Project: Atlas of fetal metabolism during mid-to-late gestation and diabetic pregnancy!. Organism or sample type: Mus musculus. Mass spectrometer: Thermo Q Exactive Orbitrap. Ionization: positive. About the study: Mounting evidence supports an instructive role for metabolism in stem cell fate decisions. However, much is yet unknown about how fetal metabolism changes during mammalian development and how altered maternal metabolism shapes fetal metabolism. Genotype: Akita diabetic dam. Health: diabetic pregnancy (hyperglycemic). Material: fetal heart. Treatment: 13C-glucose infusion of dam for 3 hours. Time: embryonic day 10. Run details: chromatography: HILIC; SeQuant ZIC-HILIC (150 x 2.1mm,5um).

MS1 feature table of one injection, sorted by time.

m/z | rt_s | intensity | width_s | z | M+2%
84.0817 | 723 | 8.0e4 | 20 | - | -
185.0692 | 723 | 7.8e4 | 24 | - | -
267.1134 | 723 | 7.4e4 | 30 | 1 | -
337.1828 | 723 | 6.2e4 | 17 | - | -
226.0868 | 723 | 6.1e4 | 30 | - | -
331.1657 | 723 | 5.6e4 | 20 | - | -
173.1098 | 723 | 5.0e4 | 30 | - | -
359.1649 | 723 | 3.5e4 | 20 | - | -
413.1653 | 723 | 3.5e4 | 17 | - | -
207.0513 | 723 | 3.2e4 | 27 | - | -
289.0540 | 723 | 3.2e4 | 30 | - | -
477.2717 | 723 | 2.9e4 | 17 | - | -
461.2940 | 723 | 2.7e4 | 17 | - | -
353.1477 | 723 | 2.4e4 | 24 | - | -
212.1393 | 723 | 2.3e4 | 31 | - | -
207.0925 | 723 | 2.0e4 | 30 | - | -
212.0542 | 723 | 2.0e4 | 54 | - | -
273.0690 | 723 | 2.0e4 | 24 | - | -
317.2190 | 723 | 1.8e4 | 20 | - | -
340.1908 | 723 | 1.7e4 | 20 | - | -
195.0920 | 723 | 1.5e4 | 27 | - | -
483.2764 | 723 | 1.5e4 | 13 | - | -
291.0795 | 723 | 1.4e4 | 30 | - | -
345.0495 | 723 | 1.4e4 | 27 | - | -
324.0637 | 723 | 1.3e4 | 27 | - | -
435.1601 | 723 | 1.3e4 | 14 | - | -
225.0907 | 723 | 1.2e4 | 27 | - | -
377.1627 | 723 | 1.2e4 | 17 | - | -
501.1664 | 723 | 1.1e4 | 17 | - | -
244.0974 | 723 | 1.1e4 | 30 | - | -
385.0300 | 723 | 1.1e4 | 27 | - | -
429.1431 | 723 | 1.1e4 | 17 | - | -
402.1651 | 723 | 1.0e4 | 27 | - | -
74.0240 | 723 | 9.8e3 | 44 | - | -
499.2538 | 723 | 9.5e3 | 17 | - | -
329.0646 | 723 | 9.3e3 | 24 | - | -
505.2576 | 723 | 9.2e3 | 13 | - | -
317.0759 | 723 | 9.1e3 | 26 | - | -
555.1369 | 723 | 8.7e3 | 17 | - | -
395.0534 | 723 | 8.7e3 | 24 | - | -
128.0711 | 723 | 8.0e3 | 71 | - | -
247.0438 | 723 | 7.8e3 | 30 | - | -
200.1650 | 723 | 7.8e3 | 337 | - | -
416.0289 | 723 | 7.7e3 | 40 | - | -
385.2451 | 723 | 7.4e3 | 17 | - | -
146.1180 | 723 | 7.3e3 | 185 | - | -
150.0272 | 723 | 7.1e3 | 42 | - | -
173.0815 | 723 | 6.9e3 | 293 | - | -
91.0545 | 723 | 5.4e3 | 121 | - | -
240.1711 | 723 | 5.3e3 | 21 | - | -
406.2231 | 723 | 5.1e3 | 54 | - | -
147.0650 | 727 | 2.2e5 | 17 | 1 | -
148.1103 | 727 | 1.6e5 | 20 | 1 | 7
147.1612 | 727 | 1.5e5 | 27 | 1 | -
147.0935 | 727 | 1.5e5 | 24 | - | -
147.1193 | 727 | 1.4e5 | 24 | - | -
191.1031 | 727 | 1.4e5 | 27 | 1 | -
147.1316 | 727 | 1.1e5 | 17 | 1 | -
315.1883 | 727 | 1.0e5 | 20 | 1 | 16
147.1181 | 727 | 9.1e4 | 27 | - | -
210.1093 | 727 | 8.5e4 | 27 | 1 | 74
212.0851 | 727 | 6.2e4 | 78 | - | -
147.1011 | 727 | 5.7e4 | 24 | - | -
147.1210 | 727 | 5.6e4 | 24 | - | -
129.1027 | 727 | 5.4e4 | 24 | - | -
212.0151 | 727 | 5.2e4 | 40 | - | -
337.1703 | 727 | 4.5e4 | 24 | 1 | -
147.1254 | 727 | 4.4e4 | 20 | - | -
213.0948 | 727 | 4.1e4 | 54 | - | -
369.0569 | 727 | 4.0e4 | 30 | - | -
174.1243 | 727 | 3.7e4 | 20 | - | -
266.0793 | 727 | 3.5e4 | 37 | - | -
315.1590 | 727 | 3.4e4 | 34 | - | -
147.1230 | 727 | 3.3e4 | 20 | - | -
347.0749 | 727 | 3.1e4 | 27 | - | -
447.0348 | 727 | 2.3e4 | 24 | - | -
225.0530 | 727 | 2.3e4 | 37 | - | -
212.0740 | 727 | 2.2e4 | 40 | - | -
475.1704 | 727 | 1.9e4 | 20 | - | -
217.1075 | 727 | 1.9e4 | 443 | - | -
228.1196 | 727 | 1.7e4 | 24 | - | -
212.1196 | 727 | 1.7e4 | 24 | - | -
469.0168 | 727 | 1.5e4 | 27 | - | -
427.0415 | 727 | 1.3e4 | 30 | - | -
351.0463 | 727 | 1.3e4 | 30 | - | -
190.0504 | 727 | 1.2e4 | 411 | - | -
130.0475 | 727 | 1.2e4 | 24 | - | -
112.0763 | 727 | 1.2e4 | 30 | - | -
423.1853 | 727 | 1.1e4 | 20 | - | -
169.0375 | 727 | 1.0e4 | 14 | - | -
435.1474 | 727 | 1.0e4 | 14 | - | -
130.0707 | 727 | 9.2e3 | 17 | - | -
449.0233 | 727 | 8.9e3 | 30 | - | -
413.1780 | 727 | 8.8e3 | 14 | - | -
249.1967 | 727 | 8.8e3 | 313 | - | -
380.1713 | 727 | 8.5e3 | 30 | - | -
113.0604 | 727 | 8.3e3 | 17 | - | -
368.0608 | 727 | 8.2e3 | 20 | - | -
372.1926 | 727 | 7.4e3 | 13 | - | -
307.0520 | 727 | 7.3e3 | 20 | - | -
142.1231 | 727 | 7.1e3 | 378 | - | -
215.1032 | 727 | 7.1e3 | 47 | - | -
169.1541 | 727 | 6.8e3 | 17 | - | -
354.2856 | 727 | 6.6e3 | 40 | - | -
399.1578 | 727 | 6.3e3 | 17 | - | -
177.0551 | 727 | 6.3e3 | 327 | - | -
169.1184 | 727 | 6.1e3 | 17 | - | -
242.1584 | 727 | 6.1e3 | 206 | - | -
216.1602 | 727 | 6.0e3 | 266 | - | -
384.2216 | 727 | 5.2e3 | 54 | - | -
209.0753 | 730 | 7.0e4 | 37 | 1 | -
147.1364 | 730 | 6.7e4 | 20 | - | -
147.0876 | 730 | 5.9e4 | 13 | - | -
363.0471 | 730 | 2.2e4 | 27 | - | -
212.1357 | 730 | 2.1e4 | 41 | - | -
285.0700 | 730 | 1.4e4 | 30 | - | -
551.0083 | 730 | 9.7e3 | 24 | - | -
128.1075 | 730 | 8.6e3 | 233 | - | -
243.1379 | 730 | 7.7e3 | 30 | - | -
473.0311 | 730 | 7.6e3 | 27 | - | -
342.1706 | 730 | 7.5e3 | 207 | - | -
250.1017 | 730 | 6.4e3 | 33 | - | -
426.0474 | 730 | 6.3e3 | 26 | - | -
167.1071 | 730 | 5.9e3 | 30 | - | -
391.0263 | 730 | 5.9e3 | 33 | - | -
225.1965 | 730 | 5.7e3 | 16 | - | -
147.1337 | 733 | 1.0e5 | 33 | - | -
212.1318 | 733 | 3.8e4 | 72 | - | -
291.0245 | 733 | 8.7e3 | 27 | - | -
111.0924 | 733 | 7.4e3 | 202 | - | -
284.0775 | 733 | 7.1e3 | 30 | - | -
261.1066 | 733 | 7.0e3 | 24 | - | -
139.1122 | 733 | 5.7e3 | 76 | - | -
200.1287 | 733 | 5.3e3 | 213 | - | -
212.1775 | 737 | 4.8e4 | 83 | - | -
212.1281 | 740 | 4.8e4 | 93 | - | -
200.1842 | 743 | 8.0e3 | 398 | - | -
380.8946 | 743 | 5.0e3 | 91 | - | -
238.0922 | 743 | 4.7e3 | 80 | - | -
322.0777 | 746 | 2.5e4 | 17 | - | -
165.0680 | 746 | 2.4e4 | 268 | - | -
135.0809 | 746 | 7.2e3 | 209 | - | -
114.0556 | 746 | 6.9e3 | 196 | - | -
112.0512 | 746 | 5.2e3 | 115 | - | -
206.1030 | 746 | 5.1e3 | 23 | - | -
150.0271 | 746 | 4.6e3 | 88 | - | -
175.1815 | 750 | 1.2e5 | 30 | 1 | -
175.1520 | 750 | 5.7e4 | 23 | - | -
97.9921 | 750 | 4.6e4 | 368 | - | -
180.0449 | 750 | 4.3e4 | 368 | - | -
250.1807 | 750 | 9.1e3 | 82 | - | -
262.9441 | 750 | 7.6e3 | 105 | - | -
353.2077 | 750 | 6.9e3 | 51 | - | -
170.1295 | 750 | 5.8e3 | 30 | - | -
188.0924 | 750 | 5.3e3 | 151 | - | -
143.0113 | 750 | 5.1e3 | 34 | - | -
176.1169 | 753 | 2.7e5 | 27 | 1 | -
158.0929 | 753 | 1.1e5 | 27 | 1 | -
238.1153 | 753 | 6.1e4 | 24 | - | -
219.1092 | 753 | 5.1e4 | 24 | - | -
386.2075 | 753 | 4.8e4 | 27 | 1 | -
212.0620 | 753 | 4.6e4 | 107 | - | -
70.0654 | 753 | 3.0e4 | 27 | - | -
201.1164 | 753 | 1.8e4 | 27 | - | -
213.0752 | 753 | 1.7e4 | 27 | - | -
295.0782 | 753 | 1.7e4 | 24 | - | -
179.0910 | 753 | 1.4e4 | 30 | - | -
349.2311 | 753 | 1.1e4 | 17 | - | -
223.0969 | 753 | 1.0e4 | 300 | - | -
357.9737 | 753 | 8.9e3 | 37 | - | -
276.0749 | 753 | 8.7e3 | 21 | - | -
246.2433 | 753 | 7.1e3 | 45 | - | -
172.1700 | 753 | 6.0e3 | 199 | - | -
171.0889 | 753 | 5.6e3 | 83 | - | -
180.0747 | 753 | 5.5e3 | 17 | - | -
187.1083 | 753 | 5.3e3 | 48 | - | -
232.1186 | 753 | 5.3e3 | 23 | - | -
500.8908 | 753 | 5.0e3 | 77 | - | -
177.9579 | 753 | 4.7e3 | 62 | - | -
183.1385 | 753 | 3.9e3 | 34 | - | -
197.1014 | 757 | 2.4e5 | 27 | 1 | -
164.0673 | 757 | 2.0e5 | 338 | 1 | 15
175.1438 | 757 | 1.9e5 | 24 | 1 | -
175.0587 | 757 | 1.8e5 | 20 | 1 | -
123.0409 | 757 | 1.2e5 | 344 | 1 | 14
175.1787 | 757 | 9.6e4 | 27 | 1 | -
219.0833 | 757 | 7.0e4 | 24 | 1 | -
175.1054 | 757 | 5.6e4 | 24 | - | -
175.1094 | 757 | 5.0e4 | 30 | - | -
175.1351 | 757 | 4.4e4 | 27 | - | -
254.0929 | 757 | 3.4e4 | 24 | - | -
175.1318 | 757 | 2.9e4 | 30 | - | -
237.0815 | 757 | 2.4e4 | 27 | - | -
141.1138 | 757 | 1.5e4 | 446 | - | -
253.0968 | 757 | 1.2e4 | 24 | - | -
235.0571 | 757 | 1.0e4 | 21 | - | -
141.0914 | 757 | 9.7e3 | 424 | - | -
240.1130 | 757 | 9.7e3 | 21 | - | -
295.1196 | 757 | 9.2e3 | 21 | - | -
212.1198 | 757 | 9.2e3 | 63 | - | -
